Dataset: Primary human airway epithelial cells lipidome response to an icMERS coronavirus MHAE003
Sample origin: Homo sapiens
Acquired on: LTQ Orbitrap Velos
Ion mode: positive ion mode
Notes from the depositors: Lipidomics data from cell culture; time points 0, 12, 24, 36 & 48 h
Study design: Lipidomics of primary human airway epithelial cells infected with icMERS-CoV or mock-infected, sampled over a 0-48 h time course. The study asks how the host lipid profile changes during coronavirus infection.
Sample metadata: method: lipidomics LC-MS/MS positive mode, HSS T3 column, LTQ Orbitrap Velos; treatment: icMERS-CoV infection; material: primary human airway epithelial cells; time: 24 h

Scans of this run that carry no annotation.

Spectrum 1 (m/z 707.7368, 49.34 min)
peaks = {184.1344: 0.746, 185.1095: 0.153, 186.1889: 0.108, 567.7035: 0.111, 651.6620: 0.115, 652.5713: 0.389, 663.7061: 0.365, 689.7949: 0.136, 690.7545: 1.000, 691.7224: 0.177}

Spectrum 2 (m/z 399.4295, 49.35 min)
peaks = {105.0329: 0.083, 106.9255: 0.064, 109.1009: 0.067, 199.0727: 0.146, 353.3959: 0.076, 355.3719: 0.141, 370.4034: 0.376, 371.4072: 1.000, 380.3875: 0.189, 381.3918: 0.358}

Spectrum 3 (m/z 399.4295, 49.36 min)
peaks = {109.0850: 0.040, 127.0365: 0.106, 269.2523: 0.044, 296.6799: 0.037, 299.2753: 1.000, 300.3750: 0.074, 326.7124: 0.043, 343.4253: 0.206, 356.4304: 0.042, 369.7256: 0.071}

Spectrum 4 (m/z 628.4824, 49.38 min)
peaks = {271.2355: 0.111, 339.4135: 0.170, 345.3916: 0.186, 470.7552: 0.123, 541.6757: 0.368, 554.7344: 0.120, 572.6547: 0.167, 609.7854: 0.305, 610.7560: 1.000, 611.7758: 0.266}

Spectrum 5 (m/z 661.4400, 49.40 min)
peaks = {399.1710: 0.047, 493.2492: 0.084, 549.3118: 0.499, 605.3745: 1.000, 661.4370: 0.840}

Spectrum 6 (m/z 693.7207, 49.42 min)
peaks = {146.9812: 0.119, 184.0728: 0.952, 185.0762: 0.165, 186.0773: 0.028, 340.3560: 0.235, 354.3716: 1.000, 547.4725: 0.057, 569.4521: 0.064}

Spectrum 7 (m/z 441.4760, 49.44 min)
peaks = {138.1379: 0.109, 189.1841: 0.154, 203.2490: 0.102, 273.3052: 1.000, 274.2050: 0.067, 380.9415: 0.102, 385.4733: 0.322, 399.4832: 0.048, 411.7152: 0.138, 422.7217: 0.151}

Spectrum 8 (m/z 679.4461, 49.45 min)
peaks = {184.1708: 1.000, 185.2073: 0.145, 341.0972: 0.059, 567.5134: 0.061, 621.7158: 0.086, 622.8373: 0.044, 623.6130: 0.360, 661.0602: 0.142, 661.7209: 0.724, 662.7177: 0.083}

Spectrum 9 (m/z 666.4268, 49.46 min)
peaks = {554.6656: 0.107, 592.6602: 0.102, 606.7224: 0.061, 608.6777: 0.122, 609.6510: 0.299, 610.5760: 0.643, 621.5803: 0.085, 647.8878: 0.164, 648.7120: 1.000, 649.7745: 0.191}

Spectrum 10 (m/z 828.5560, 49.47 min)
peaks = {184.0993: 0.437, 476.4416: 0.146, 559.7164: 0.136, 643.7433: 0.159, 687.8407: 0.144, 716.9315: 0.136, 743.9275: 0.155, 768.7896: 0.385, 770.8457: 0.171, 810.8862: 1.000}

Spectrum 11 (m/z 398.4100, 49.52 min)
peaks = {97.1008: 0.075, 111.1167: 0.032, 296.3300: 0.031, 300.3247: 0.021, 352.3922: 0.162, 354.3711: 0.070, 368.3876: 0.021, 370.4032: 1.000, 380.3875: 0.397}

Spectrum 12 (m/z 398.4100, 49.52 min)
peaks = {111.1309: 0.060, 128.1254: 0.105, 219.2597: 0.062, 314.2541: 0.072, 323.6541: 0.066, 325.2827: 0.081, 355.3991: 0.058, 372.2426: 0.113, 381.4261: 1.000, 382.2674: 0.062}

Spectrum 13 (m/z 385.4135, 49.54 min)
peaks = {212.2364: 1.000, 213.2392: 0.266, 264.1333: 0.132, 297.0435: 0.223, 299.0652: 0.150, 330.3332: 0.131, 354.3665: 0.145, 355.3739: 0.720, 366.4048: 0.194, 367.4059: 0.210}

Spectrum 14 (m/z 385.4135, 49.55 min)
peaks = {171.2165: 0.222, 177.1979: 0.241, 203.2290: 0.186, 281.3029: 0.287, 297.3173: 0.278, 327.3463: 0.188, 329.3675: 1.000, 330.0232: 0.224, 366.6694: 0.632, 379.1780: 0.280}

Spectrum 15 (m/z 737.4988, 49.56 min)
peaks = {597.7258: 0.263, 653.7332: 0.489, 661.7271: 0.437, 662.6920: 0.525, 679.6295: 1.000, 680.8124: 0.314, 681.6708: 0.229, 682.6959: 0.234, 720.0647: 0.453, 720.9204: 0.847}

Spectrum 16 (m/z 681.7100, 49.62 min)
peaks = {343.4171: 0.195, 569.6072: 0.070, 579.6689: 0.075, 621.8154: 0.083, 622.7971: 0.076, 623.7670: 0.127, 625.5955: 0.677, 649.7979: 0.252, 663.7602: 1.000, 664.7264: 0.314}

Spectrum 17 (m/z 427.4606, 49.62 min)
peaks = {111.0431: 0.421, 129.0545: 0.305, 139.1107: 0.263, 175.1091: 0.231, 185.1160: 0.786, 203.1274: 1.000, 217.1209: 0.572, 341.3542: 0.565, 397.4242: 0.389, 409.4197: 0.540}

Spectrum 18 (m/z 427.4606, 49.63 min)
peaks = {128.9533: 0.055, 185.1052: 0.452, 203.2000: 0.161, 217.2310: 0.162, 269.2397: 0.539, 287.3284: 0.083, 297.3043: 0.225, 315.2966: 1.000, 395.4309: 0.085, 409.4991: 0.789}

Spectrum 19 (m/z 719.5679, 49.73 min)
peaks = {184.1511: 1.000, 660.8073: 0.031, 700.8687: 0.023, 701.8235: 0.231}

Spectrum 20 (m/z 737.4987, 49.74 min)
peaks = {95.0853: 0.059, 171.1373: 0.709, 172.1409: 0.107, 184.0727: 1.000, 185.0763: 0.163, 186.0764: 0.073, 311.2938: 0.520, 312.2962: 0.203, 364.1252: 0.046, 421.4067: 0.052}

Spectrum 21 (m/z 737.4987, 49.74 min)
peaks = {171.1386: 0.315, 311.3770: 0.977, 312.3315: 0.420, 677.7157: 0.393, 678.7423: 0.267, 679.8250: 0.328, 681.7002: 0.261, 705.8317: 0.262, 718.8341: 0.405, 719.7578: 1.000}

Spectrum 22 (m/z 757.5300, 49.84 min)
peaks = {124.9993: 0.028, 138.1274: 0.035, 155.0099: 0.029, 184.0729: 1.000, 185.0765: 0.175, 186.0768: 0.059, 339.2879: 0.027}

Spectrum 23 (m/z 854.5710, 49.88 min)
peaks = {184.0737: 0.100, 541.7176: 0.118, 741.8198: 0.180, 742.8367: 0.155, 753.8124: 0.118, 794.9095: 0.159, 809.7843: 0.105, 822.9331: 0.152, 836.8218: 1.000, 837.8508: 0.331}

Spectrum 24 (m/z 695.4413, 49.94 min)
peaks = {184.0728: 0.632, 185.0766: 0.180, 186.0772: 0.112, 527.2539: 1.000, 535.2960: 0.179, 536.3036: 0.127, 583.3162: 0.759, 591.3581: 0.209, 639.3777: 0.198, 647.4205: 0.185}

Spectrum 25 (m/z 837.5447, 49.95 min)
peaks = {184.1182: 0.125, 627.8122: 0.091, 652.7411: 0.180, 696.7329: 0.186, 752.7856: 1.000, 777.7468: 0.100, 779.8938: 0.115, 806.0167: 0.130, 819.8134: 0.532, 820.5757: 0.091}

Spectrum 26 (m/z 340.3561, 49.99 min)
peaks = {111.1451: 0.894, 122.0922: 0.908, 151.8502: 0.675, 153.1248: 1.000, 157.1132: 0.444, 167.8897: 0.477, 183.2373: 0.504, 224.2238: 0.682, 237.2668: 0.702, 296.8423: 0.629}

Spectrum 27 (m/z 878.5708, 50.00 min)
peaks = {609.8098: 0.627, 700.9766: 0.180, 791.8390: 0.187, 819.2181: 0.257, 834.9907: 0.242, 843.2683: 0.290, 846.9871: 0.361, 848.3043: 0.193, 857.2565: 0.291, 861.0217: 1.000}

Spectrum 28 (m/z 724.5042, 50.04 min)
peaks = {439.2021: 0.037, 495.2643: 0.154, 511.2597: 0.445, 551.3275: 0.157, 567.3221: 1.000, 605.3744: 0.035, 607.3898: 0.055, 623.3841: 0.859, 661.4366: 0.039, 679.4467: 0.273}

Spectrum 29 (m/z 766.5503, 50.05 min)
peaks = {184.0728: 1.000, 185.0763: 0.160, 186.0774: 0.042, 392.2417: 0.054, 437.1866: 0.041, 511.2567: 0.065, 567.3217: 0.178, 586.0511: 0.037, 623.3786: 0.093, 751.3544: 0.040}

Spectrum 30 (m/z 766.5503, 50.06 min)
peaks = {184.0873: 0.299, 185.1442: 0.095, 403.4321: 0.073, 623.6406: 0.112, 625.7233: 0.378, 679.6104: 1.000, 708.8817: 0.073, 747.9316: 0.100, 748.8693: 0.321, 749.7205: 0.424}
